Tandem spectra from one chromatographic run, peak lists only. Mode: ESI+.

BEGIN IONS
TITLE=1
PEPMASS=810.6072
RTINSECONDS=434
808.0122 100
806.6006 73
311.2953 71
808.5099 61
801.0101 59
807.6193 53
437.2371 46
312.2992 44
753.4535 44
309.2779 42
END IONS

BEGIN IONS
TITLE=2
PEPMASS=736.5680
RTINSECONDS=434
311.2956 100
283.2618 86
331.2813 64
489.7112 56
186.1289 54
241.1271 52
682.0794 52
724.4649 52
413.7514 48
358.7097 46
END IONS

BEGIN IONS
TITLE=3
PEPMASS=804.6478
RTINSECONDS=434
311.2926 100
787.5757 93
221.1344 67
285.2739 67
799.5028 64
283.2622 60
767.4727 58
800.0054 58
797.5257 55
723.1494 53
END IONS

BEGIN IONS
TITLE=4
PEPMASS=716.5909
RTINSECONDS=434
699.5309 100
283.2668 73
173.1526 46
283.1756 43
177.1094 41
311.2927 37
117.0947 35
285.2756 34
133.0869 31
284.2626 30
END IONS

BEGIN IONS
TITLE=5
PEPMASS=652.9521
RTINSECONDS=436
283.2628 100
650.4401 56
650.9429 46
651.4458 16
284.2666 15
337.1044 11
641.9234 9
338.1068 7
155.0675 7
133.0846 7
END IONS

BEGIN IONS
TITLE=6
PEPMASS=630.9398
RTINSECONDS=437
283.2637 100
628.4261 68
628.9295 55
628.4996 36
629.4303 25
284.2673 23
133.0860 18
311.2968 10
620.4165 10
619.9114 10
END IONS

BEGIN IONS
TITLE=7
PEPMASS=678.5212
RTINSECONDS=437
311.2939 100
283.2630 65
133.0858 54
365.1334 50
284.2674 38
312.3007 32
672.0822 25
675.5362 25
211.1188 23
309.1963 23
END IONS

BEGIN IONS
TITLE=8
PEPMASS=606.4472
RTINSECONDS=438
283.2634 100
284.2639 24
597.8966 11
133.0847 11
598.4062 7
598.9078 7
599.3866 6
603.7264 6
285.2683 5
597.9435 4
END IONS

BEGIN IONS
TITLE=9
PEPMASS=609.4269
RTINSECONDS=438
283.2632 100
606.9152 44
606.4158 34
284.2669 22
607.4177 21
597.9024 11
598.4066 10
607.9200 5
133.0850 4
600.3719 4
END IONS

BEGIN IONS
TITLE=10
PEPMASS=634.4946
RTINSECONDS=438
311.2939 100
283.2643 96
284.2632 44
133.0851 34
312.2973 27
177.1105 26
284.1738 25
217.1028 23
630.9019 23
206.1365 23
END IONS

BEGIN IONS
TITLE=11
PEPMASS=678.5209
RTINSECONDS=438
311.2941 100
337.1055 48
676.9463 45
366.1464 41
283.2636 31
312.2970 29
365.1431 23
459.2748 22
613.3385 20
533.9659 18
END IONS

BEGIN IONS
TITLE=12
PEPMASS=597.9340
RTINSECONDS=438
283.2629 100
284.2656 25
595.3939 15
596.0598 14
595.3254 13
594.8680 12
457.3509 10
312.2964 10
311.2893 10
534.8391 9
END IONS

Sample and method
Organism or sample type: Homo sapiens
Mass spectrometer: maXis
Preparation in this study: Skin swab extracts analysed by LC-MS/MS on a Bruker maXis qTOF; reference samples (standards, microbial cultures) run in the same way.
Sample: material: skin swab
Study: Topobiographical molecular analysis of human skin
